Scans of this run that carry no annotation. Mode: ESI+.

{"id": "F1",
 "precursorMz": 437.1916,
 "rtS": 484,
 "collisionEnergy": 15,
 "MZ": [303.120, 437.192],
 "relInt": [2, 100]}

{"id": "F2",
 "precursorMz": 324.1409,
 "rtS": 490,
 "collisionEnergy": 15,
 "MZ": [74.938, 81.071, 81.950, 91.056, 115.055, 115.981, 123.117, 131.088, 134.109, 155.033, 155.085, 164.042, 164.110, 174.861, 180.867, 182.101, 191.108, 192.878, 200.864, 215.103, 215.888, 217.153, 219.116, 224.934, 231.129, 239.122, 277.140, 308.061],
 "relInt": [21, 43, 20, 36, 29, 22, 100, 22, 28, 35, 21, 22, 24, 49, 22, 27, 27, 27, 19, 20, 42, 19, 31, 27, 32, 20, 65, 53]}

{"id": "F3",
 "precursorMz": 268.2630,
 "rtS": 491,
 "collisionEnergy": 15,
 "MZ": [92.059, 105.072, 118.923, 124.902, 129.070, 131.073, 133.102, 135.926, 136.868, 142.053, 157.103, 158.105, 163.925, 166.033, 177.936, 180.941, 181.106, 183.112, 193.100, 197.064, 198.098, 198.143, 199.074, 201.072, 205.089, 207.055, 212.152, 226.045],
 "relInt": [48, 82, 51, 44, 100, 45, 78, 36, 43, 57, 42, 67, 82, 62, 69, 40, 76, 68, 49, 43, 86, 45, 38, 51, 77, 57, 42, 70]}

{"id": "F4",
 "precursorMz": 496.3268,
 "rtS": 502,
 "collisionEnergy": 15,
 "MZ": [71.072, 72.071, 86.096, 86.956, 87.100, 119.084, 125.001, 127.004, 137.941, 152.104, 153.003, 166.063, 184.073, 185.075, 185.081, 186.079, 213.111, 213.125, 247.766, 276.984, 332.156, 359.250, 374.723, 377.157, 419.227, 441.229, 463.273, 496.324],
 "relInt": [4, 3, 28, 6, 10, 5, 28, 3, 4, 3, 4, 4, 100, 24, 6, 5, 3, 3, 3, 5, 3, 3, 3, 3, 4, 4, 3, 4]}

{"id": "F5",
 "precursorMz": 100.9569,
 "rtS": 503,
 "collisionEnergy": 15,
 "MZ": [59.089, 75.553, 81.702],
 "relInt": [100, 73, 97]}

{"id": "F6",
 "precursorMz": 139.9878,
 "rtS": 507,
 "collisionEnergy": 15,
 "MZ": [98.959, 98.962, 100.957, 111.095, 115.053, 128.060],
 "relInt": [36, 85, 100, 83, 56, 87]}

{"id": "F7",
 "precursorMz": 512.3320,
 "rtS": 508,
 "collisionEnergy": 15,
 "MZ": [104.108, 146.982, 311.257, 317.383, 413.203, 457.229, 512.326],
 "relInt": [17, 5, 10, 1, 2, 100, 2]}

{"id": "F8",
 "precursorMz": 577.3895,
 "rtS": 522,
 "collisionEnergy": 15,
 "MZ": [184.073, 435.242, 577.389],
 "relInt": [2, 1, 100]}

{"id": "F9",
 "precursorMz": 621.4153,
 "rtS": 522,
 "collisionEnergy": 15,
 "MZ": [184.073, 541.940, 588.916, 590.269, 621.415],
 "relInt": [1, 1, 1, 1, 100]}

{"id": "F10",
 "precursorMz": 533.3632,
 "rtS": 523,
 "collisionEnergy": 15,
 "MZ": [184.074, 269.210, 395.278, 533.363],
 "relInt": [1, 1, 1, 100]}

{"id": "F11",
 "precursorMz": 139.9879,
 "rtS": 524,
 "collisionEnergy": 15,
 "MZ": [57.936, 80.973, 98.961, 99.928],
 "relInt": [40, 100, 51, 76]}

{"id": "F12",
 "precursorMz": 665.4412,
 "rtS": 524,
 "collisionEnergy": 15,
 "MZ": [86.098, 87.101, 102.091, 104.105, 104.108, 146.979, 177.059, 177.113, 184.071, 184.077, 206.053, 246.905, 290.115, 303.982, 303.988, 305.979, 306.979, 310.973, 331.066, 346.012, 393.146, 440.375, 489.315, 529.141, 531.148, 650.249, 651.252, 665.439],
 "relInt": [3, 4, 5, 13, 33, 4, 3, 3, 9, 6, 5, 3, 3, 4, 6, 100, 14, 4, 4, 4, 5, 3, 6, 4, 3, 18, 5, 93]}

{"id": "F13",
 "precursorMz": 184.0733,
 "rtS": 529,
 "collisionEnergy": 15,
 "MZ": [57.935, 96.940, 98.963, 98.985, 100.958, 102.956, 103.958, 118.968, 124.998, 125.002, 126.001, 127.057, 131.088, 141.072, 142.077, 143.084, 144.086, 152.117, 153.069, 155.088, 156.091, 166.062, 167.079, 168.093, 169.052, 170.111, 181.104, 184.077],
 "relInt": [16, 10, 42, 56, 100, 14, 42, 12, 22, 14, 13, 34, 19, 22, 24, 16, 14, 19, 52, 39, 17, 16, 26, 31, 17, 14, 13, 22]}

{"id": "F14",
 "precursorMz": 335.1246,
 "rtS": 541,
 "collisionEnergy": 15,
 "MZ": [79.055, 83.085, 93.071, 97.102, 111.116, 119.049, 122.975, 125.003, 126.982, 167.046, 170.995, 179.141, 185.134, 200.836, 204.156, 204.983, 207.119, 209.962, 222.818, 252.863, 253.981, 256.029, 261.017, 261.219, 261.227, 263.225, 293.012, 335.127],
 "relInt": [36, 50, 85, 48, 31, 36, 46, 42, 31, 35, 51, 33, 42, 56, 30, 38, 68, 38, 39, 36, 79, 84, 43, 79, 100, 41, 80, 39]}

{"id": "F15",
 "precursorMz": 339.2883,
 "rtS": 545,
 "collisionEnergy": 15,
 "MZ": [126.946, 128.982, 135.982, 136.028, 164.012, 164.044, 169.994, 179.941, 183.116, 187.011, 194.828, 194.974, 198.872, 199.005, 201.056, 220.821, 229.051, 230.058, 232.125, 233.098, 238.834, 251.004, 253.176, 292.096, 301.134, 301.141, 302.141, 339.288],
 "relInt": [23, 19, 38, 68, 20, 45, 19, 20, 25, 34, 20, 20, 28, 20, 27, 19, 24, 23, 27, 24, 38, 19, 36, 20, 38, 27, 27, 100]}

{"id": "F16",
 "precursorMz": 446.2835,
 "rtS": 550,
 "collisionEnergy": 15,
 "MZ": [93.071, 109.066, 125.000, 132.070, 133.103, 159.979, 163.029, 163.034, 165.048, 166.049, 167.046, 184.077, 270.240, 273.775, 311.236, 335.157, 354.290, 359.121, 362.147, 363.190, 375.198, 427.278, 428.188, 428.270, 428.282, 429.265, 429.278, 446.289],
 "relInt": [4, 4, 4, 9, 11, 3, 4, 4, 79, 9, 14, 5, 4, 4, 4, 4, 4, 4, 6, 4, 4, 10, 4, 8, 6, 3, 4, 100]}

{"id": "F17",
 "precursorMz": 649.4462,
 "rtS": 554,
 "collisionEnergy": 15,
 "MZ": [86.096, 125.000, 166.062, 167.127, 184.074, 185.078, 186.075, 210.183, 264.270, 265.272, 315.287, 345.054, 407.709, 409.708, 425.140, 451.214, 478.156, 481.260, 512.278, 517.386, 536.132, 566.207, 597.750, 627.818, 630.626, 633.425, 647.655, 649.447],
 "relInt": [7, 3, 1, 1, 47, 4, 1, 1, 1, 1, 1, 1, 1, 1, 1, 1, 1, 1, 1, 1, 2, 1, 1, 1, 1, 1, 1, 100]}

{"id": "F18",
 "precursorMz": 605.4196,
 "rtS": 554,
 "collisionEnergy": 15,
 "MZ": [86.097, 87.101, 125.000, 154.059, 166.066, 178.803, 184.073, 185.076, 228.091, 277.213, 368.891, 389.196, 423.307, 437.235, 465.307, 465.319, 510.243, 545.275, 562.681, 603.790, 605.421],
 "relInt": [7, 1, 6, 1, 2, 1, 65, 5, 1, 1, 1, 1, 1, 1, 1, 2, 1, 1, 1, 1, 100]}

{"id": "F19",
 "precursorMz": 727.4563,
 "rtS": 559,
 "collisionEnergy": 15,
 "MZ": [93.071, 184.071, 200.862, 215.957, 239.068, 260.974, 325.273, 366.218, 369.353, 396.916, 454.283, 507.271, 529.375, 534.282, 575.869, 587.230, 589.549, 589.558, 620.086, 643.218, 644.897, 649.444, 680.912, 686.550, 695.935, 696.852, 699.595, 727.458],
 "relInt": [2, 5, 1, 2, 1, 2, 2, 2, 2, 3, 2, 2, 1, 1, 2, 2, 2, 3, 2, 2, 1, 2, 1, 2, 1, 2, 1, 100]}

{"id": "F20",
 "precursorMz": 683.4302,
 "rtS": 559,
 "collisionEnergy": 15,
 "MZ": [80.057, 81.068, 86.098, 108.139, 125.001, 165.051, 184.073, 191.130, 249.216, 283.263, 317.168, 317.208, 318.209, 341.300, 348.026, 419.230, 507.616, 543.326, 544.261, 583.221, 597.320, 625.310, 635.566, 639.272, 639.288, 640.290, 651.414, 683.427],
 "relInt": [6, 2, 2, 2, 2, 3, 17, 2, 2, 3, 2, 2, 2, 2, 3, 2, 2, 2, 2, 4, 2, 2, 2, 5, 4, 4, 2, 100]}

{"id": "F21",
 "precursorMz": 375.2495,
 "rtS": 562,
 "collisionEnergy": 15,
 "MZ": [92.947, 98.075, 124.999, 127.083, 132.090, 157.060, 159.068, 159.093, 161.058, 164.145, 203.072, 203.182, 208.144, 241.107, 255.237, 258.133, 258.880, 271.096, 277.143, 292.972, 294.095, 309.136, 310.193, 317.089, 318.126, 336.208, 337.233, 375.250],
 "relInt": [2, 3, 3, 4, 3, 2, 5, 3, 3, 3, 3, 3, 3, 3, 4, 4, 2, 3, 3, 4, 3, 3, 2, 3, 4, 2, 2, 100]}

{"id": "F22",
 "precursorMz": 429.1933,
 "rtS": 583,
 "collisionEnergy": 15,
 "MZ": [119.061, 147.112, 173.082, 179.032, 197.125, 199.109, 215.129, 215.136, 241.241, 265.192, 292.238, 299.214, 311.292, 312.294, 349.324, 360.116, 369.151, 373.201, 374.442, 375.151, 378.067, 383.320, 387.208, 389.265, 396.192, 400.736, 409.108, 429.193],
 "relInt": [1, 1, 1, 1, 1, 1, 1, 1, 1, 1, 1, 1, 2, 1, 1, 1, 1, 1, 1, 1, 1, 1, 1, 1, 1, 1, 1, 100]}

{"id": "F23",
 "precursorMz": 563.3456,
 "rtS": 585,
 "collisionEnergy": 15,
 "MZ": [270.007, 425.322, 433.284, 434.284, 489.277, 545.335, 546.336, 563.346],
 "relInt": [1, 2, 4, 1, 1, 2, 1, 100]}

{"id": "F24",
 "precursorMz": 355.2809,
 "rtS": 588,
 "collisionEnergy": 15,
 "MZ": [77.041, 91.053, 105.032, 115.986, 125.000, 125.977, 146.990, 148.083, 150.107, 169.032, 170.156, 175.995, 187.025, 196.114, 201.022, 218.098, 245.120, 249.076, 264.263, 287.316, 297.132, 308.147, 310.151, 322.135, 322.168, 325.219, 352.739, 355.282],
 "relInt": [2, 2, 2, 2, 2, 1, 1, 2, 1, 2, 2, 2, 1, 1, 1, 1, 2, 1, 2, 1, 1, 1, 2, 3, 2, 1, 2, 100]}

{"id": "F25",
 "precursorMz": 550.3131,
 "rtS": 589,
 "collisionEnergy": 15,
 "MZ": [89.078, 104.108, 107.085, 178.039, 184.073, 185.077, 227.139, 270.242, 296.910, 298.344, 299.271, 301.118, 304.165, 346.269, 407.207, 413.156, 419.275, 421.285, 422.255, 433.427, 441.410, 485.362, 490.275, 503.321, 511.295, 532.378, 533.321, 533.333],
 "relInt": [18, 56, 24, 28, 100, 64, 18, 58, 20, 27, 21, 29, 21, 21, 17, 37, 31, 50, 23, 17, 20, 29, 28, 22, 24, 29, 17, 53]}

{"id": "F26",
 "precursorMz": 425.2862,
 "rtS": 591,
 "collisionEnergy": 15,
 "MZ": [81.069, 98.983, 119.085, 137.096, 149.128, 198.014, 216.082, 217.108, 224.038, 242.152, 294.096, 324.330, 329.917, 333.150, 346.163, 353.022, 367.210, 377.706, 389.340, 393.249, 425.286],
 "relInt": [1, 1, 1, 1, 1, 1, 1, 1, 1, 1, 1, 1, 1, 1, 1, 1, 1, 1, 1, 1, 100]}

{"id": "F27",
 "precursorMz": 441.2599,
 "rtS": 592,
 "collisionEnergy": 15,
 "MZ": [97.040, 119.152, 127.113, 130.074, 134.095, 179.181, 203.113, 222.114, 224.102, 224.150, 247.205, 273.144, 316.199, 321.333, 325.276, 326.173, 326.251, 331.172, 332.929, 335.656, 343.683, 359.029, 363.251, 373.295, 395.163, 411.273, 423.362, 433.204],
 "relInt": [100, 34, 66, 42, 71, 65, 61, 41, 52, 76, 57, 49, 39, 49, 52, 35, 40, 39, 41, 66, 36, 42, 51, 36, 36, 42, 40, 57]}

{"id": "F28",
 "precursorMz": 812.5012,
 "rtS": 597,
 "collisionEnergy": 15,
 "MZ": [86.094, 86.098, 109.105, 125.004, 127.004, 184.074, 185.077, 264.270, 264.277, 283.267, 340.157, 460.299, 503.995, 598.781, 628.451, 634.942, 655.481, 673.433, 752.436, 796.663, 812.499],
 "relInt": [1, 6, 2, 1, 1, 100, 9, 1, 1, 2, 1, 1, 1, 1, 1, 1, 1, 2, 1, 1, 2]}

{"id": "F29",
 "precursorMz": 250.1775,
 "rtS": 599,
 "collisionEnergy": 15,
 "MZ": [94.070, 99.923, 107.073, 115.148, 121.083, 129.007, 130.929, 131.991, 136.905, 139.156, 141.024, 155.908, 157.985, 163.895, 164.118, 171.093, 175.894, 177.152, 181.027, 181.987, 189.116, 191.065, 198.226, 204.829, 225.063, 230.028, 236.244, 240.158],
 "relInt": [58, 65, 76, 64, 53, 100, 55, 56, 62, 42, 55, 59, 74, 53, 42, 47, 44, 45, 73, 61, 41, 65, 55, 70, 62, 64, 41, 41]}

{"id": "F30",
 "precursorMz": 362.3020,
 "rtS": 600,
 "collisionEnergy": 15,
 "MZ": [86.952, 112.989, 122.975, 123.971, 124.971, 125.063, 132.068, 133.074, 135.978, 148.991, 151.005, 153.036, 163.004, 171.113, 171.999, 172.990, 187.010, 208.120, 211.026, 213.019, 223.196, 225.109, 236.017, 265.153, 268.959, 288.160, 288.813, 362.303],
 "relInt": [19, 37, 15, 12, 29, 14, 13, 11, 11, 19, 12, 21, 12, 12, 13, 14, 18, 16, 31, 13, 15, 16, 17, 11, 11, 12, 11, 100]}

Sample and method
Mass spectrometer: Waters SYNAPT G2-S
